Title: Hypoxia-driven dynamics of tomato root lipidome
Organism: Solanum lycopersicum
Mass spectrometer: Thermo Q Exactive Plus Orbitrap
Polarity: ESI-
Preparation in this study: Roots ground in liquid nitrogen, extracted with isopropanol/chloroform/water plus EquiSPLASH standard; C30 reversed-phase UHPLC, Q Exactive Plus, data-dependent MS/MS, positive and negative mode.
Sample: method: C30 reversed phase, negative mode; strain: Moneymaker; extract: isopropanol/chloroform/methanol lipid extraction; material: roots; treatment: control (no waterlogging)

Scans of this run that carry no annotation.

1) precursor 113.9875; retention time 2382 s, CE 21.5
Major (above 15% of base peak): 68.9942; 69.9975; 97.9299; 113.9876 | Minor (below 15%): 94.9449

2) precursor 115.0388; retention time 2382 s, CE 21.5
Major (above 15% of base peak): 99.9243 | Minor (below 15%): 68.9942; 97.9299

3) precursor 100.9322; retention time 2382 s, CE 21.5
Major (above 15% of base peak): 100.9321 | Minor (below 15%): 83.9294

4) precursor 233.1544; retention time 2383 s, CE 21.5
Major (above 15% of base peak): 233.1542 | Minor (below 15%): 83.0486; 173.9207; 188.9418; 191.1957; 201.9393; 210.2621

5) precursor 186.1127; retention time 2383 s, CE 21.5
Major (above 15% of base peak): 125.0958; 186.1127 | Minor (below 15%): 99.9242; 142.8972; 158.8918; 168.8624

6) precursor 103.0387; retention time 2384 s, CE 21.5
Major (above 15% of base peak): 57.0330; 63.0885; 71.9224; 99.9241; 100.9245; 103.0386

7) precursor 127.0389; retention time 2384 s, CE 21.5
Major (above 15% of base peak): 83.0487; 115.1150; 127.0388

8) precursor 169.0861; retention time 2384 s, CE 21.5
Major (above 15% of base peak): 125.0958; 169.0858 | Minor (below 15%): 71.0488; 83.0484; 104.9609; 123.0801; 125.0595

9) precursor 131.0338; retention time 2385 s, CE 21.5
Major (above 15% of base peak): 85.0645; 87.0437; 99.9244; 113.9249 | Minor (below 15%): 52.9691; 59.9069; 61.9064; 98.9378; 113.0229; 131.0338

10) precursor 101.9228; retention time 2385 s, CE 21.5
Major (above 15% of base peak): 99.9243; 101.9226

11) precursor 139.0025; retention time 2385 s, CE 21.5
Major (above 15% of base peak): 69.4815; 69.4858; 97.2642; 111.0074; 139.0027 | Minor (below 15%): 50.8713; 59.1774; 64.8483; 97.2697; 121.2477

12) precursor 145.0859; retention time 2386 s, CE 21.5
Major (above 15% of base peak): 100.9322; 115.9193 | Minor (below 15%): 83.0487; 99.9245; 101.0592; 101.9324; 116.9192; 116.9271

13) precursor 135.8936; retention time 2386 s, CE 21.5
Major (above 15% of base peak): 71.0637; 135.8934 | Minor (below 15%): 60.9971; 94.1038; 99.9243; 118.9237

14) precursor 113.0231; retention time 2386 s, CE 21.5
Major (above 15% of base peak): 68.9942

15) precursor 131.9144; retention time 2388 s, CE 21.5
Major (above 15% of base peak): 115.9193 | Minor (below 15%): 99.9242; 100.9321

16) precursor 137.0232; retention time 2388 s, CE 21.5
Major (above 15% of base peak): 93.0331; 137.0233

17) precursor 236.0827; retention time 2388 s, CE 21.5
Major (above 15% of base peak): 87.9232; 91.9299; 103.9188; 105.9341; 127.9545; 145.9290; 174.0096; 176.0245; 178.0400; 190.9276; 216.1401; 236.0817

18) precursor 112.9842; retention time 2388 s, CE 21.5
Major (above 15% of base peak): 68.9942 | Minor (below 15%): 112.9842

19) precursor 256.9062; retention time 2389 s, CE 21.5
Major (above 15% of base peak): 198.8637 | Minor (below 15%): 53.0580; 83.0155; 97.9300; 99.9245; 142.0697; 210.9492

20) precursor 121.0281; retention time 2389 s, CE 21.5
Major (above 15% of base peak): 121.0282 | Minor (below 15%): 89.1267; 94.0287; 109.0765

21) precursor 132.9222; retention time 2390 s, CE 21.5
Major (above 15% of base peak): 115.9193; 132.9221 | Minor (below 15%): 100.9321; 116.9193

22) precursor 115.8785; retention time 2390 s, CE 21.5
Major (above 15% of base peak): 99.9243 | Minor (below 15%): 70.9994

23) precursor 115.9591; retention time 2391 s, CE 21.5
Major (above 15% of base peak): 99.9243 | Minor (below 15%): 115.9582

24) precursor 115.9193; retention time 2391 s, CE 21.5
Major (above 15% of base peak): 115.9193 | Minor (below 15%): 70.3494; 99.9243

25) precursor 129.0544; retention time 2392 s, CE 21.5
Major (above 15% of base peak): 52.8996; 71.0159; 84.9372; 84.9836; 85.0279; 99.9243; 129.0541

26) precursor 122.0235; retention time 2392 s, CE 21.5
Major (above 15% of base peak): 69.5683; 94.0283; 122.0234 | Minor (below 15%): 52.4429; 58.0777; 72.7650; 97.2650

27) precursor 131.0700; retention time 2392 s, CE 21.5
Major (above 15% of base peak): 87.0437; 99.9245; 113.9249; 131.0692 | Minor (below 15%): 57.0298; 62.9465; 85.0643; 98.9377

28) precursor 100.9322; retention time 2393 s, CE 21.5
Major (above 15% of base peak): 100.9321 | Minor (below 15%): 70.8897; 70.8937

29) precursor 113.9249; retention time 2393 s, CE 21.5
Major (above 15% of base peak): 113.9249 | Minor (below 15%): 68.9942; 69.9976; 97.9298

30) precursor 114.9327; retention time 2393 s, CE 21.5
Major (above 15% of base peak): 99.9243; 114.9327 | Minor (below 15%): 68.9941; 97.9298

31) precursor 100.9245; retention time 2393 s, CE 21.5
Major (above 15% of base peak): 99.9243; 100.9246; 100.9321 | Minor (below 15%): 100.8994

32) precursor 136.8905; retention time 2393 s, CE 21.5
Major (above 15% of base peak): 136.8905 | Minor (below 15%): 52.9298; 70.0175; 70.8901; 93.0331

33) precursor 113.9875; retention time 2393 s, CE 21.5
Major (above 15% of base peak): 68.9942; 69.9976; 97.9297 | Minor (below 15%): 113.9878

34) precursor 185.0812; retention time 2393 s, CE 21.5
Major (above 15% of base peak): 125.0958; 140.8988; 141.0909; 156.8939; 185.0818 | Minor (below 15%): 123.0802; 130.0964

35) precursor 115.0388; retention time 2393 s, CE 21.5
Major (above 15% of base peak): 99.9243 | Minor (below 15%): 68.9941; 97.9298

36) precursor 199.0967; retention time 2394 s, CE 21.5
Major (above 15% of base peak): 96.9246; 97.9298; 99.9244; 110.9417; 137.0960; 152.9148; 154.8945; 154.9318; 155.1063; 155.8920; 156.8937; 166.8908; 199.0970 | Minor (below 15%): 85.0433; 108.9242

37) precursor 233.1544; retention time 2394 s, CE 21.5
Major (above 15% of base peak): 233.1543 | Minor (below 15%): 83.0487; 117.8892; 121.0860; 159.0656; 188.9409

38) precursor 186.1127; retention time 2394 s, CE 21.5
Major (above 15% of base peak): 125.0959; 158.8923; 186.1126 | Minor (below 15%): 52.9831; 142.8970; 155.9593

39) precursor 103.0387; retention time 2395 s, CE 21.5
Major (above 15% of base peak): 57.0330; 100.9245; 103.0384

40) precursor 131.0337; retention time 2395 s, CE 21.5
Major (above 15% of base peak): 87.0438; 99.9245; 113.9248 | Minor (below 15%): 56.0747; 81.0385; 85.0642; 98.9377; 131.0338

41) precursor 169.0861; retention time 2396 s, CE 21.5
Major (above 15% of base peak): 125.0959; 169.0866 | Minor (below 15%): 71.0487; 72.8789; 123.0799; 125.0593; 131.1187

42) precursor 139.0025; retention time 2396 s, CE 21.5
Major (above 15% of base peak): 68.9544; 95.9439; 111.0073; 139.0026

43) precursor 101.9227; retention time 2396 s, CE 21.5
Major (above 15% of base peak): 99.9243; 101.9227

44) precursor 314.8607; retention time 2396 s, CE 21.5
Major (above 15% of base peak): 72.0534; 75.0072; 91.8999; 224.8646; 239.8173

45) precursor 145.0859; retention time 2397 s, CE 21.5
Major (above 15% of base peak): 100.9322; 115.9194 | Minor (below 15%): 70.9980; 83.0488; 99.9243; 101.0593; 101.9324; 116.9192; 116.9272

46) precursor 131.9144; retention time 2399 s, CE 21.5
Major (above 15% of base peak): 115.9193 | Minor (below 15%): 99.9244; 100.9320

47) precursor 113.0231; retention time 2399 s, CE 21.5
Major (above 15% of base peak): 68.9942

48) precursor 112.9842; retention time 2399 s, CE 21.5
Major (above 15% of base peak): 68.9942 | Minor (below 15%): 112.9842

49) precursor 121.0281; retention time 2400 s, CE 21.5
Major (above 15% of base peak): 121.0282 | Minor (below 15%): 94.0281

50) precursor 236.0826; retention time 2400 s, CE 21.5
Major (above 15% of base peak): 91.9301; 103.9187; 174.0088; 176.0244; 178.0398; 190.9275 | Minor (below 15%): 87.0477; 199.1512

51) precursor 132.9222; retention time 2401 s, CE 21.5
Major (above 15% of base peak): 115.9193; 132.9222 | Minor (below 15%): 100.9321; 116.9196

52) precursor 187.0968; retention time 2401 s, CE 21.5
Major (above 15% of base peak): 125.0958; 159.8928; 187.0968 | Minor (below 15%): 59.0121; 99.9242; 113.9245; 115.9193; 126.0995; 142.8974; 143.8977; 158.8917; 169.0856

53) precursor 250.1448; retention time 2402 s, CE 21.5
Major (above 15% of base peak): 250.1447 | Minor (below 15%): 58.0824; 86.9829; 103.9192; 204.9795; 213.0729; 229.7578

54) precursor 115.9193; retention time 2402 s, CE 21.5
Major (above 15% of base peak): 115.9193 | Minor (below 15%): 70.3482; 99.9243

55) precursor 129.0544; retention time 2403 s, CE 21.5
Major (above 15% of base peak): 52.9846; 59.0054; 59.9846; 84.9376; 84.9836; 85.0279; 99.9243; 101.0230

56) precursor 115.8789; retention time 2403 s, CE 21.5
Major (above 15% of base peak): 99.9243 | Minor (below 15%): 115.8819

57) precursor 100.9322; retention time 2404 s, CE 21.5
Major (above 15% of base peak): 100.9321 | Minor (below 15%): 70.8911

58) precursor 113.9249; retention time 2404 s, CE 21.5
Major (above 15% of base peak): 113.9248 | Minor (below 15%): 64.0679; 68.9942; 69.9975; 70.0282; 86.9688; 97.9297

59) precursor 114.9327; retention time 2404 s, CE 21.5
Major (above 15% of base peak): 99.9243; 114.9327 | Minor (below 15%): 68.9940; 71.0485; 97.9299

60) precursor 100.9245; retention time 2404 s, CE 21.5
Major (above 15% of base peak): 100.9246 | Minor (below 15%): 83.9290

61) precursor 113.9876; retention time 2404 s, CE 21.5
Major (above 15% of base peak): 68.9942; 69.9976; 97.9299 | Minor (below 15%): 86.0117; 113.9873

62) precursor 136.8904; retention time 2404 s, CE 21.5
Major (above 15% of base peak): 136.8905 | Minor (below 15%): 93.0331; 126.0461

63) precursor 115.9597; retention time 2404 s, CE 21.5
Major (above 15% of base peak): 99.9243 | Minor (below 15%): 70.5200

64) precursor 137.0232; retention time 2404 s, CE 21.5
Major (above 15% of base peak): 93.0331; 137.0231

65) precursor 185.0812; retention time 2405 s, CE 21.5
Major (above 15% of base peak): 125.0955; 140.8988; 141.0908; 156.8938; 185.0811 | Minor (below 15%): 99.9244; 148.9400; 166.1953; 178.0718

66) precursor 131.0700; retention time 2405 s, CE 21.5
Major (above 15% of base peak): 87.0437; 99.9243; 113.9248 | Minor (below 15%): 59.0124; 85.0644; 98.9379; 131.0702

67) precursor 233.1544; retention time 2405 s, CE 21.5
Major (above 15% of base peak): 233.1541 | Minor (below 15%): 159.0646; 168.1662; 188.9414; 215.1123

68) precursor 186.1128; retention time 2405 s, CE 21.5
Major (above 15% of base peak): 125.0958; 186.1126 | Minor (below 15%): 52.0698; 99.9245; 115.9062; 142.0934; 142.8973; 158.8921

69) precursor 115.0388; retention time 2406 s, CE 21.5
Major (above 15% of base peak): 99.9243 | Minor (below 15%): 68.9943; 97.9298

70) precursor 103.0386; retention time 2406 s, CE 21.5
Major (above 15% of base peak): 57.0331; 99.9242; 100.9244; 103.0387 | Minor (below 15%): 64.0777

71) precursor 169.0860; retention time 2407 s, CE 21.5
Major (above 15% of base peak): 70.0848; 125.0958; 169.0858 | Minor (below 15%): 54.9282; 70.0891; 71.0487; 125.0593; 148.1510

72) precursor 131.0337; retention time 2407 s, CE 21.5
Major (above 15% of base peak): 87.0436; 99.9244; 113.9248 | Minor (below 15%): 85.0644; 113.0225; 131.0336

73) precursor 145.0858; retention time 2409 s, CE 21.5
Major (above 15% of base peak): 100.9322; 115.9193 | Minor (below 15%): 99.9243; 101.9323; 116.9193; 116.9272; 145.0855

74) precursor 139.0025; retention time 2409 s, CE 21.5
Major (above 15% of base peak): 111.0074; 139.0027
